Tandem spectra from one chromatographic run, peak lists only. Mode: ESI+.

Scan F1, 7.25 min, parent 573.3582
strong (>30%): 573.356
medium (5-30%): 133.088 166.089 202.994 210.111 232.159 254.144 571.346 571.391 571.431
weak (<5%): 85.102 90.057 99.991 144.079 213.791 221.141 243.122 263.144 301.893 320.180 463.241 570.594

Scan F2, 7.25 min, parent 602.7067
strong (>30%): 602.708
medium (5-30%): 97.102 111.127 137.063 147.124 166.095 175.131 177.127 188.100 210.107 215.152 232.127 244.167 548.578 559.312 573.320 586.662 587.894 600.708 601.065
weak (<5%): 81.031 270.890

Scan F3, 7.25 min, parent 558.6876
strong (>30%): 558.681
medium (5-30%): 89.060 117.091 133.086 142.063 146.093 155.100 166.089 168.104 177.101 199.128 235.151 272.196 344.754 413.245 446.738 503.588 530.561 551.682 552.021 555.397 556.395

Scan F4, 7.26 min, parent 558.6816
strong (>30%): 558.680
medium (5-30%): 89.059 99.116 133.088 144.080 286.853 525.304 538.020 556.677 557.018
weak (<5%): 175.098 254.140 269.275 270.079 340.230 485.284 485.340 490.269 498.271 556.468 556.750

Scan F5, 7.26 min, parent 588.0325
strong (>30%): 588.030
medium (5-30%): 86.103 89.061 97.105 133.086 188.100 206.775 221.144 265.168 274.178 276.152 300.226 303.116 347.022 354.913 396.094 513.368 519.055 544.260 558.678 581.364 586.357

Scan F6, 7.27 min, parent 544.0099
strong (>30%): 544.002
medium (5-30%): 89.061 102.069 144.078 166.092 177.122 221.128 322.248 441.259 500.886 531.854 540.865 541.357 542.000
weak (<5%): 85.101 124.081 146.088 155.100 302.195 316.846 499.232 526.291

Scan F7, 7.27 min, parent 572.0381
strong (>30%): 85.101 124.073 133.088 188.100 254.145 317.116 367.267 566.010
medium (5-30%): 97.100 144.075 209.121 221.161 232.127 243.152 250.908 334.215 340.232 364.295 419.218 491.280 565.384 569.797

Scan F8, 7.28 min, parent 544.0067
strong (>30%): 544.004
medium (5-30%): 133.083 177.109 188.103 210.117 221.137 354.916 540.876
weak (<5%): 85.100 89.059 156.072 232.123 254.150 279.821 342.693 354.233 384.257 390.313 419.224 473.868 484.382 525.088

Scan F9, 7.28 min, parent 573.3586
strong (>30%): 573.356
medium (5-30%): 144.075 177.112 178.118 188.104 210.119 250.797 271.145 366.272 544.343 556.183 558.375 561.999 566.032 571.323 571.385 571.433 571.688
weak (<5%): 175.102 213.166 509.338 545.489

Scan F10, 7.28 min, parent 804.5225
strong (>30%): 804.512
medium (5-30%): 133.087 789.440 802.025
weak (<5%): 89.058 111.121 177.109 184.072 231.065 265.173 283.267 292.120 410.788 532.647 551.291 569.340 617.369 661.272 721.332 762.869 800.880 801.505

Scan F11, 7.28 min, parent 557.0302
strong (>30%): 89.061 97.104 119.081 132.060 133.072 133.097 144.078 166.088 177.113 188.102 200.977 204.161 212.127 232.122 298.161 309.178 322.753 323.144 350.218 377.211 395.220 523.356

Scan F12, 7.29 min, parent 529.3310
strong (>30%): 529.331
medium (5-30%): 133.086
weak (<5%): 89.059 102.066 111.073 117.092 144.082 155.103 166.091 177.112 210.115 218.100 222.138 377.212 486.362 501.290 508.496 515.472 522.338 527.231 527.315 527.649

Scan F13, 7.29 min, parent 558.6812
strong (>30%): 558.678
medium (5-30%): 89.060 97.073 134.091 144.076 188.103 232.125 235.789 283.163 339.886 502.999 534.976 535.670 556.417 557.034
weak (<5%): 155.102 226.016 303.195 320.211 515.348 538.998 549.655

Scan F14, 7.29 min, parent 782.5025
strong (>30%): 782.500
medium (5-30%): 133.089 779.484 779.540 780.021 780.520
weak (<5%): 89.060 179.066 199.129 298.163 310.190 312.253 313.310 377.300 438.376 477.167 510.285 538.868 715.318 771.515 778.113 779.393

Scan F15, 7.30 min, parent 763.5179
strong (>30%): 760.486 760.988 763.520
medium (5-30%): 133.083 761.496 761.988
weak (<5%): 80.055 89.058 90.062 124.081 129.055 208.135 223.150 249.073 287.180 334.267 397.248 548.165 588.348 613.344 740.834 761.563

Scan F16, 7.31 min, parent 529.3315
strong (>30%): 529.331
medium (5-30%): 89.061 102.070 133.083 166.112 177.111 190.127 210.113 212.126 235.795 276.151 300.732 393.213 527.382 527.661
weak (<5%): 111.114 131.087 187.096 232.126 266.819 293.107 313.317

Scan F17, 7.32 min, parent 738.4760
strong (>30%): 738.476
medium (5-30%): 89.060 735.996 736.499
weak (<5%): 80.053 125.130 133.084 155.100 243.146 283.258 313.303 333.188 419.345 420.331 428.267 656.242 683.461 727.989 735.465 735.539 736.687 736.776

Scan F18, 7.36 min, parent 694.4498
strong (>30%): 694.448
medium (5-30%): 691.968 692.470
weak (<5%): 89.060 133.088 135.099 155.096 175.108 177.120 221.138 243.155 254.145 265.161 283.270 309.190 314.313 388.277 397.244 683.450 691.094 691.437 691.494

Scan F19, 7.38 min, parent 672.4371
strong (>30%): 672.435
medium (5-30%): 133.085 669.956
weak (<5%): 89.059 124.082 159.099 166.090 177.113 221.140 275.200 283.263 285.279 313.309 333.192 366.110 377.283 442.270 661.425 661.949 669.440 670.453 670.506

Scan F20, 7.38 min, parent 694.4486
strong (>30%): 694.447
medium (5-30%): 691.968 692.474
weak (<5%): 85.103 89.058 102.066 133.083 155.102 177.114 184.074 221.141 232.129 283.260 311.749 343.240 473.795 632.445 674.861 683.458 683.964 691.449 691.511

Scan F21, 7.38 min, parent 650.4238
strong (>30%): 650.421
medium (5-30%): 177.112 647.937
weak (<5%): 89.061 124.073 133.087 136.080 173.104 199.124 221.129 243.149 246.109 283.268 299.205 313.311 337.280 371.236 538.807 639.430 639.924 647.471 648.448

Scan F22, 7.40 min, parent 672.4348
strong (>30%): 672.433
medium (5-30%): 221.140 669.958 670.462
weak (<5%): 89.059 133.083 155.095 166.090 179.125 190.120 223.164 232.133 254.141 265.162 283.261 301.265 419.320 469.302 507.057 583.902 661.440 662.464

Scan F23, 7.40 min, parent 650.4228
strong (>30%): 650.423
medium (5-30%): 647.943 648.448
weak (<5%): 89.062 124.077 133.083 134.090 161.118 166.084 177.114 199.126 210.118 221.139 243.153 252.150 313.309 516.326 529.356 636.381 639.431 639.934 647.459

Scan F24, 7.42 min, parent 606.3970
strong (>30%): 606.395
medium (5-30%): 133.085 177.109
weak (<5%): 89.061 117.089 141.167 155.100 177.081 199.123 221.136 265.162 300.226 309.195 364.699 377.212 416.263 595.397 596.905 603.403 603.441 603.900 604.434

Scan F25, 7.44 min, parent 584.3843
strong (>30%): 584.382
medium (5-30%): 133.084
weak (<5%): 89.060 117.093 134.092 155.100 175.093 177.116 265.166 283.267 290.156 344.764 421.659 461.255 461.768 472.272 539.625 573.391 574.391 581.897 582.142 582.394

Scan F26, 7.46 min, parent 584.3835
strong (>30%): 584.383
weak (<5%): 89.059 124.080 133.086 144.079 155.177 164.103 166.090 169.190 177.113 221.140 232.132 254.153 319.908 322.243 345.268 461.266 522.956 573.391 573.899 581.903 582.411

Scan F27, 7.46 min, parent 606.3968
strong (>30%): 606.396
weak (<5%): 89.060 102.071 133.086 138.103 175.104 177.110 199.123 212.134 221.136 276.151 283.277 305.163 311.306 363.223 570.338 579.780 595.917 603.087 603.384 603.927 604.413

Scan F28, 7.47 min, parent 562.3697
strong (>30%): 562.369
weak (<5%): 89.061 113.133 133.085 134.084 177.113 210.118 221.135 243.155 254.141 355.789 439.763 459.273 551.376 551.863 552.381 559.132 559.189 559.414 559.893 560.141 560.385

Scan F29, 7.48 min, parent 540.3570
strong (>30%): 540.357
medium (5-30%): 177.114
weak (<5%): 89.057 133.083 133.106 155.100 188.110 221.134 243.144 251.079 283.271 314.275 323.835 331.175 471.333 488.553 525.293 529.365 529.866 537.399 537.885 538.419

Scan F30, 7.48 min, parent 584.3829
strong (>30%): 584.382
weak (<5%): 87.044 89.060 90.062 115.078 141.161 175.152 188.110 199.130 221.146 311.249 439.762 472.788 483.344 547.286 562.911 573.392 573.889 581.905 582.454 582.727 582.869

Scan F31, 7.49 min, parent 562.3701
strong (>30%): 562.369
medium (5-30%): 89.059 133.083
weak (<5%): 102.067 133.105 208.131 221.138 265.162 269.274 309.277 358.246 388.280 394.893 429.292 551.391 551.884 552.379 558.683 559.128 559.432 559.466 560.133

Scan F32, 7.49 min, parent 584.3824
strong (>30%): 584.378
medium (5-30%): 133.085
weak (<5%): 80.055 89.061 103.076 129.064 135.117 139.074 155.098 155.188 177.113 199.112 296.995 313.306 319.189 366.272 491.284 530.405 551.416 565.432 573.389 581.889

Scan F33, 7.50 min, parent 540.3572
strong (>30%): 540.357
medium (5-30%): 89.061
weak (<5%): 97.098 98.084 131.071 155.100 177.110 186.118 196.088 213.122 221.113 232.133 254.145 273.130 300.309 371.098 375.210 388.298 439.374 514.212 529.361 529.873

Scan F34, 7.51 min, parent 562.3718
strong (>30%): 562.370
weak (<5%): 88.046 133.087 141.167 165.111 166.093 177.108 188.105 204.136 243.152 276.160 290.268 331.174 361.001 514.086 547.421 551.376 551.880 552.384 553.972 559.898 560.399

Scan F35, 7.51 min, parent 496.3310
strong (>30%): 496.328
medium (5-30%): 89.054 133.085 177.113 485.842 493.820 494.575
weak (<5%): 142.089 169.200 175.100 188.102 212.175 232.137 322.131 333.201 338.064 350.187 443.395

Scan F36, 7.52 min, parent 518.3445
strong (>30%): 518.344
weak (<5%): 85.101 89.059 124.090 133.083 144.076 155.096 160.971 177.113 199.128 220.197 221.135 239.157 278.698 327.292 395.726 456.863 486.350 507.371 507.863 515.380 516.378

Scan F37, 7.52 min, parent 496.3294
strong (>30%): 496.330
medium (5-30%): 89.057 133.085 177.110 493.298 494.565
weak (<5%): 87.043 99.039 115.078 128.060 141.165 166.090 181.195 199.127 223.938 249.050 254.155 268.169 269.298 325.334 373.198 494.356

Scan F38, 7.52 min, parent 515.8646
strong (>30%): 86.062 89.062 102.067 133.088 144.075 166.089 177.113 188.108 195.101 214.151 358.764 395.227 406.247 507.356 507.849 513.314 513.393 515.857
medium (5-30%): 157.091 232.131 344.765 395.729

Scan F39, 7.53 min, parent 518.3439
strong (>30%): 518.344
weak (<5%): 85.100 89.054 115.077 133.088 140.967 177.104 207.096 232.132 246.127 283.265 323.269 382.247 395.232 406.326 501.156 505.055 507.352 507.861 515.837 516.357 516.715

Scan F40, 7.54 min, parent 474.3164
strong (>30%): 474.314
medium (5-30%): 90.063 188.103 471.367
weak (<5%): 85.103 102.067 123.116 133.085 133.108 135.121 147.012 177.116 221.142 232.128 243.155 253.049 254.147 265.159 296.954 355.161 445.014 472.371

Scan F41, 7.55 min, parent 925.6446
strong (>30%): 925.648
medium (5-30%): 922.014
weak (<5%): 85.016 233.954 277.179 285.026 300.956 405.207 426.221 447.246 546.567 568.422 745.143 777.724 796.924 836.061 845.360 884.967 887.465 921.549 921.698 921.964

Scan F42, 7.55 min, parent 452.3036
strong (>30%): 452.309
medium (5-30%): 80.055 89.059 93.066 117.056 133.088 134.086 171.063 175.039 177.111 187.148 189.006 189.048 215.133 270.275 283.203 284.282 377.227 382.193 412.998 449.339

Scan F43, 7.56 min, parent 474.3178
strong (>30%): 474.314
medium (5-30%): 89.058 441.354 471.311
weak (<5%): 123.082 129.032 133.086 175.136 209.043 217.198 248.996 273.146 273.187 275.222 284.168 351.147 366.274 419.801 425.339 458.262 463.324 472.330

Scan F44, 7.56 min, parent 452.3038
strong (>30%): 452.303
medium (5-30%): 81.071 283.167
weak (<5%): 89.056 133.085 134.088 155.179 171.000 177.112 211.153 247.136 263.964 343.753 371.234 413.806

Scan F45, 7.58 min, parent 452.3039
strong (>30%): 452.301
medium (5-30%): 124.094 127.106 133.083 177.110 189.153 275.030 293.230 416.978 421.230
weak (<5%): 232.217 324.954 360.017 368.361 449.288

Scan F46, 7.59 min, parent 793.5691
strong (>30%): 793.562
weak (<5%): 89.070 137.093 157.101 189.117 280.941 296.154 335.273 352.064 357.168 381.297 388.732 430.277 491.297 495.228 499.286 604.549 605.545 711.462 752.013 789.503 791.256

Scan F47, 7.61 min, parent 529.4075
strong (>30%): 529.410
medium (5-30%): 201.125 227.116 271.099 353.701 354.308 487.696 499.871 504.012 509.369 527.371
weak (<5%): 178.091 184.074 211.068 253.057 329.195 331.177 344.884 429.297 492.304 524.944 526.246

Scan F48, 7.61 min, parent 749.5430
strong (>30%): 749.539
weak (<5%): 129.049 141.149 187.149 232.177 266.159 267.114 383.158 413.053 451.246 485.933 491.329 553.581 581.315 586.998 619.006 619.330 653.553 730.129 741.270 745.613 746.133

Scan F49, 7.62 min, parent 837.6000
strong (>30%): 837.590
weak (<5%): 95.086 206.047 242.927 396.860 411.309 438.959 461.867 608.835 651.553 653.482 691.395 710.595 723.418 747.474 804.364 810.170 819.375 833.644 833.847 834.559 834.631

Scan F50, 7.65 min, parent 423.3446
strong (>30%): 423.343
medium (5-30%): 113.078 113.147 123.118 184.886 201.160 206.009 231.970 235.147 246.948 296.248 298.274 307.143 369.312

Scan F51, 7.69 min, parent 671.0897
strong (>30%): 671.086
medium (5-30%): 115.067 124.082 163.111 164.104 190.972 223.053 229.063 232.132 289.159 322.997 330.133 331.730 342.204 446.320 477.841 489.045 550.321 649.473 667.464 669.105 669.408

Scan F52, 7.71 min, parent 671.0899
strong (>30%): 671.087
medium (5-30%): 85.099 133.081 188.107 227.129 241.136 275.191 320.254 377.026 379.248 380.281 409.359 422.951 495.360 632.860 649.053 656.758 668.501 668.801 669.093 669.286 669.429

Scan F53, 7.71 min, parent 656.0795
strong (>30%): 656.077
medium (5-30%): 87.043 89.061 135.087 177.116 197.775 203.136 254.151 279.170 287.169 292.727 311.183 339.171 341.340 564.368 564.710 613.382 639.492 641.515 653.441 653.581 654.421

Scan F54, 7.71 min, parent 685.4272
strong (>30%): 685.431
medium (5-30%): 89.063 91.076 122.067 133.086 146.096 199.090 207.015 210.118 287.135 359.102 390.308 484.357 485.350 551.277 638.516 656.065 656.415 661.736 663.734 664.543 682.453

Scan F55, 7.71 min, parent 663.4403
strong (>30%): 661.488
medium (5-30%): 642.066
weak (<5%): 80.052 102.067 124.081 127.140 165.047 169.111 210.123 211.091 211.146 215.179 243.136 320.970 383.219 410.223 487.770 529.300 639.884 647.059 660.420

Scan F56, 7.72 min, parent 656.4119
strong (>30%): 656.410
medium (5-30%): 89.062 120.982 277.246 313.197 314.246 349.129 376.189 435.360 451.324 507.262 557.654 649.427 654.116 654.464 654.756
weak (<5%): 133.086 139.147 357.325 465.335 649.090 654.413

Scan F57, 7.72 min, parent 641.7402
strong (>30%): 641.740
medium (5-30%): 89.064 99.121 117.106 133.083 137.010 138.910 144.075 183.085 201.105 241.045 270.839 411.895 437.343 448.117 453.185 497.367 555.789 614.414 639.475 639.747 640.095

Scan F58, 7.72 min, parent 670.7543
strong (>30%): 670.747
medium (5-30%): 87.040 89.054 177.163 184.067 186.093 198.198 267.158 295.025 298.181 352.189 377.204 397.219 439.757 462.733 551.219 655.974 661.809 664.130 664.223 667.456 668.456

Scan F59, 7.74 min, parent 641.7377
strong (>30%): 641.732
medium (5-30%): 89.058 102.067 133.082 141.019 144.074 147.114 152.943 159.080 166.090 169.194 177.109 210.120 243.153 262.129 320.177 413.270 465.303 507.002 639.440 639.521 639.740

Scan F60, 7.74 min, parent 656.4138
strong (>30%): 656.411
medium (5-30%): 131.073 133.080 159.960 192.111 233.155 241.160 262.109 265.151 276.111 289.166 311.194 341.168 351.200 401.944 472.981 603.806 641.405 641.728 652.399 654.429 654.759
